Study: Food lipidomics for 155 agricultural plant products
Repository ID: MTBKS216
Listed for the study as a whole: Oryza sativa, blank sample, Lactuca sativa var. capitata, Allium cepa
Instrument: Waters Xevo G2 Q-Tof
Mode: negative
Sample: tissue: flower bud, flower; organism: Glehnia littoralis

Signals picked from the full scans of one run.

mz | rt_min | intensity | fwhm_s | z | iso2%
1471.0829 | 4.38 | 2.5e2 | 10 | - | -
1483.0763 | 4.40 | 6.0e2 | 5 | - | -
1501.0940 | 4.40 | 2.1e2 | 13 | - | -
779.5700 | 4.44 | 6.4e2 | 8 | - | -
144.8852 | 4.44 | 5.8e2 | 10 | - | -
109.0385 | 4.44 | 5.0e2 | 12 | - | -
981.6038 | 4.44 | 3.6e2 | 5 | - | -
1576.1110 | 4.44 | 2.8e2 | 13 | - | -
111.0077 | 4.44 | 2.2e2 | 24 | - | -
796.5404 | 4.45 | 4.4e2 | 8 | - | -
979.6111 | 4.45 | 3.0e2 | 7 | - | -
1564.1365 | 4.47 | 8.7e2 | 6 | 1 | -
745.5523 | 4.47 | 8.3e2 | 10 | - | -
991.6631 | 4.47 | 4.5e2 | 10 | - | -
1414.9995 | 4.47 | 2.8e2 | 9 | - | -
760.4914 | 4.49 | 3.0e2 | 11 | - | -
711.4920 | 4.49 | 2.4e2 | 10 | - | -
818.5939 | 4.52 | 8.4e2 | 13 | - | -
795.5481 | 4.52 | 4.2e2 | 18 | - | -
856.5521 | 4.52 | 3.1e2 | 10 | - | -
1459.0535 | 4.52 | 2.1e2 | 9 | - | -
503.4130 | 4.54 | 2.9e2 | 10 | - | -
797.5603 | 4.54 | 2.2e2 | 8 | - | -
922.6445 | 4.56 | 3.2e2 | 5 | - | -
1554.1105 | 4.56 | 2.2e2 | 13 | - | -
848.5943 | 4.58 | 6.7e2 | 6 | - | -
883.5559 | 4.58 | 4.0e2 | 8 | - | -
1458.0666 | 4.58 | 3.9e2 | 9 | - | -
841.5744 | 4.58 | 2.8e2 | 8 | - | -
137.0100 | 4.58 | 2.3e2 | 10 | - | -
860.5976 | 4.58 | 2.3e2 | 7 | - | -
1591.1498 | 4.60 | 7.8e2 | 8 | - | -
1503.1076 | 4.60 | 3.8e2 | 6 | - | -
734.4686 | 4.60 | 3.5e2 | 9 | - | -
1483.0897 | 4.60 | 3.3e2 | 8 | - | -
121.0384 | 4.60 | 2.4e2 | 6 | - | -
561.4906 | 4.62 | 9.1e2 | 6 | - | -
771.5627 | 4.62 | 7.6e2 | 11 | - | -
106.0412 | 4.62 | 2.9e2 | 4 | - | -
109.0409 | 4.64 | 8.2e2 | 15 | - | -
822.5670 | 4.64 | 6.9e2 | 11 | - | -
669.4519 | 4.66 | 4.8e2 | 7 | - | -
873.5826 | 4.66 | 3.1e2 | 9 | - | -
730.5281 | 4.67 | 3.1e2 | 7 | - | -
925.6547 | 4.67 | 2.9e2 | 2 | - | -
598.5181 | 4.68 | 9.0e2 | 4 | - | -
791.5419 | 4.68 | 7.8e2 | 5 | - | -
816.5917 | 4.68 | 4.2e2 | 4 | - | -
1481.0526 | 4.68 | 3.6e2 | 5 | 1 | -
830.7627 | 4.68 | 3.5e2 | 4 | - | -
136.0511 | 4.68 | 3.1e2 | 2 | - | -
714.5013 | 4.69 | 9.2e2 | 5 | - | -
693.4592 | 4.69 | 5.9e2 | 7 | - | -
1459.0306 | 4.69 | 2.5e2 | 7 | - | -
686.4797 | 4.70 | 3.5e2 | 4 | - | -
899.5831 | 4.70 | 3.3e2 | 3 | - | -
858.6346 | 4.70 | 2.2e2 | 4 | - | -
857.6152 | 4.71 | 9.4e2 | 5 | - | -
840.5747 | 4.71 | 6.5e2 | 8 | - | -
991.6554 | 4.71 | 4.6e2 | 6 | - | -
944.5721 | 4.71 | 3.2e2 | 10 | - | -
745.5622 | 4.71 | 2.9e2 | 4 | - | -
575.4286 | 4.71 | 7.6e2 | 5 | 1 | -
735.4521 | 4.71 | 3.3e2 | 4 | - | -
191.0205 | 4.71 | 2.7e2 | 6 | - | -
122.0367 | 4.71 | 2.1e2 | 6 | - | -
142.8819 | 4.72 | 5.3e2 | 3 | - | -
843.5915 | 4.72 | 4.2e2 | 7 | - | -
795.4564 | 4.72 | 3.5e2 | 2 | - | -
771.4039 | 4.72 | 2.5e2 | 2 | - | -
770.5807 | 4.73 | 7.7e2 | 4 | - | -
841.5841 | 4.73 | 4.9e2 | 5 | - | -
685.4723 | 4.73 | 4.2e2 | 5 | - | -
945.5583 | 4.73 | 4.0e2 | 2 | - | -
816.5613 | 4.74 | 6.1e2 | 4 | - | -
144.8836 | 4.74 | 5.9e2 | 4 | - | -
794.5644 | 4.74 | 4.8e2 | 6 | - | -
320.7152 | 4.74 | 3.4e2 | 8 | - | -
954.5364 | 4.75 | 5.4e2 | 5 | - | -
734.4567 | 4.75 | 4.6e2 | 5 | - | -
756.5545 | 4.75 | 4.4e2 | 3 | - | -
955.5156 | 4.75 | 3.6e2 | 5 | - | -
822.5606 | 4.76 | 6.2e2 | 6 | - | -
1485.0995 | 4.76 | 2.4e2 | 5 | - | -
1483.0659 | 4.77 | 5.3e2 | 4 | - | -
574.4858 | 4.77 | 4.4e2 | 4 | - | -
945.5828 | 4.77 | 2.3e2 | 2 | - | -
353.3430 | 4.78 | 7.4e2 | 4 | - | -
687.4882 | 4.78 | 3.6e2 | 3 | - | -
440.4139 | 4.78 | 3.3e2 | 5 | - | -
485.2905 | 4.79 | 3.0e2 | 7 | - | -
908.6640 | 4.79 | 2.9e2 | 3 | - | -
975.6317 | 4.80 | 8.3e2 | 5 | - | -
793.4297 | 4.80 | 3.4e2 | 7 | - | -
101.9359 | 4.80 | 2.0e2 | 5 | - | -
917.6031 | 4.80 | 7.6e2 | 3 | - | -
845.5952 | 4.80 | 5.7e2 | 6 | - | -
495.4799 | 4.80 | 5.2e2 | 4 | - | -
704.5545 | 4.80 | 3.0e2 | 3 | - | -
123.0547 | 4.80 | 2.8e2 | 6 | - | -
741.5415 | 4.81 | 8.8e2 | 9 | - | -
768.5581 | 4.81 | 5.6e2 | 3 | - | -
1513.1216 | 4.81 | 4.3e2 | 3 | - | -
974.6250 | 4.82 | 9.4e2 | 4 | - | -
879.6400 | 4.82 | 6.6e2 | 4 | - | -
1515.1291 | 4.82 | 2.9e2 | 4 | - | -
701.5022 | 4.82 | 4.5e2 | 4 | - | -
904.6397 | 4.82 | 3.5e2 | 2 | - | -
976.6384 | 4.82 | 3.1e2 | 4 | - | -
322.7100 | 4.82 | 2.9e2 | 4 | - | -
121.0428 | 4.82 | 2.2e2 | 3 | - | -
1511.0868 | 4.83 | 7.4e2 | 2 | - | -
803.5633 | 4.83 | 9.4e2 | 4 | - | -
109.0412 | 4.83 | 8.1e2 | 5 | - | -
758.4654 | 4.83 | 4.1e2 | 4 | - | -
1488.0843 | 4.83 | 2.6e2 | 3 | - | -
941.5639 | 4.83 | 2.2e2 | 4 | - | -
928.6452 | 4.85 | 3.9e2 | 6 | - | -
1017.6747 | 4.85 | 3.7e2 | 3 | - | -
914.5991 | 4.85 | 3.6e2 | 3 | - | -
670.4526 | 4.85 | 3.4e2 | 2 | - | -
130.0405 | 4.85 | 3.3e2 | 2 | - | -
915.5587 | 4.85 | 2.1e2 | 3 | - | -
898.5949 | 4.85 | 2.7e2 | 3 | - | -
766.4734 | 4.85 | 2.4e2 | 3 | - | -
818.5769 | 4.86 | 8.8e2 | 6 | - | -
653.4752 | 4.86 | 7.4e2 | 3 | - | -
821.5636 | 4.86 | 6.8e2 | 4 | - | -
320.7179 | 4.86 | 3.9e2 | 5 | - | -
367.3666 | 4.86 | 3.4e2 | 3 | - | -
854.6157 | 4.86 | 2.7e2 | 5 | - | -
848.5858 | 4.87 | 3.7e2 | 2 | - | -
782.4672 | 4.87 | 2.0e2 | 4 | - | -
1391.9506 | 4.87 | 6.1e2 | 2 | - | -
106.0411 | 4.87 | 2.3e2 | 2 | - | -
716.5090 | 4.87 | 2.2e2 | 4 | - | -
678.4947 | 4.88 | 2.2e2 | 2 | - | -
693.4503 | 4.88 | 7.4e2 | 14 | - | -
758.4547 | 4.88 | 4.7e2 | 14 | - | -
797.4229 | 4.88 | 4.4e2 | 4 | - | -
1084.7386 | 4.88 | 2.6e2 | 3 | - | -
299.2002 | 4.88 | 6.4e2 | 3 | - | -
734.4546 | 4.88 | 6.3e2 | 7 | - | -
819.5606 | 4.88 | 6.3e2 | 2 | - | -
662.5171 | 4.88 | 5.5e2 | 3 | - | -
197.8058 | 4.88 | 2.8e2 | 1 | - | -
1343.9464 | 4.88 | 2.4e2 | 4 | - | -
1457.0586 | 4.88 | 2.4e2 | 2 | - | -
856.6100 | 4.89 | 4.0e2 | 2 | - | -
1481.0549 | 4.89 | 3.4e2 | 2 | - | -
742.5573 | 4.89 | 7.3e2 | 3 | - | -
507.4409 | 4.89 | 6.0e2 | 2 | 1 | -
846.6028 | 4.89 | 5.0e2 | 2 | - | -
762.4959 | 4.89 | 3.2e2 | 2 | - | -
763.4676 | 4.89 | 2.7e2 | 2 | - | -
142.8854 | 4.89 | 2.7e2 | 4 | - | -
941.5738 | 4.89 | 2.1e2 | 3 | - | -
817.5670 | 4.90 | 7.6e2 | 2 | - | -
669.4504 | 4.90 | 6.3e2 | 1 | - | -
652.4744 | 4.90 | 5.8e2 | 1 | - | -
951.4999 | 4.90 | 2.7e2 | 1 | 1 | -
130.0393 | 4.90 | 2.3e2 | 3 | - | -
109.0382 | 4.90 | 8.4e2 | 5 | - | -
136.0550 | 4.90 | 7.0e2 | 1 | - | -
806.5729 | 4.90 | 5.1e2 | 4 | - | -
1371.9603 | 4.90 | 3.5e2 | 2 | - | -
1459.0913 | 4.90 | 3.0e2 | 4 | - | -
826.5614 | 4.91 | 8.7e2 | 8 | - | -
817.5586 | 4.91 | 6.2e2 | 3 | - | -
771.3980 | 4.91 | 5.8e2 | 3 | - | -
685.4768 | 4.91 | 4.3e2 | 5 | - | -
450.3485 | 4.91 | 3.3e2 | 3 | - | -
694.4594 | 4.91 | 2.8e2 | 6 | - | -
746.5599 | 4.91 | 2.6e2 | 3 | - | -
735.4711 | 4.91 | 2.3e2 | 3 | - | -
822.5730 | 4.91 | 6.8e2 | 6 | - | -
701.4866 | 4.91 | 4.8e2 | 2 | - | -
1393.9451 | 4.91 | 3.4e2 | 2 | - | -
142.8816 | 4.92 | 5.3e2 | 3 | - | -
322.7144 | 4.92 | 3.5e2 | 3 | - | -
115.0021 | 4.92 | 3.2e2 | 2 | - | -
824.5736 | 4.92 | 3.1e2 | 7 | - | -
199.8039 | 4.92 | 2.3e2 | 3 | - | -
121.0412 | 4.92 | 2.3e2 | 6 | - | -
381.3758 | 4.93 | 6.6e2 | 3 | 1 | -
794.5616 | 4.93 | 5.2e2 | 5 | 1 | -
840.5721 | 4.93 | 3.7e2 | 5 | - | -
669.4415 | 4.94 | 3.8e2 | 8 | - | -
805.5729 | 4.95 | 5.0e2 | 6 | - | -
849.5893 | 4.95 | 4.1e2 | 9 | - | -
797.3914 | 4.95 | 2.8e2 | 7 | - | -
324.7141 | 4.95 | 2.6e2 | 4 | - | -
856.5986 | 4.95 | 6.7e2 | 6 | - | -
835.6044 | 4.95 | 4.4e2 | 7 | - | -
850.6211 | 4.95 | 3.9e2 | 5 | - | -
701.5009 | 4.95 | 3.8e2 | 6 | - | -
670.4552 | 4.95 | 2.2e2 | 14 | - | -
823.5799 | 4.96 | 8.4e2 | 11 | - | -
864.5712 | 4.96 | 5.1e2 | 4 | - | -
940.5340 | 4.96 | 4.6e2 | 6 | - | -
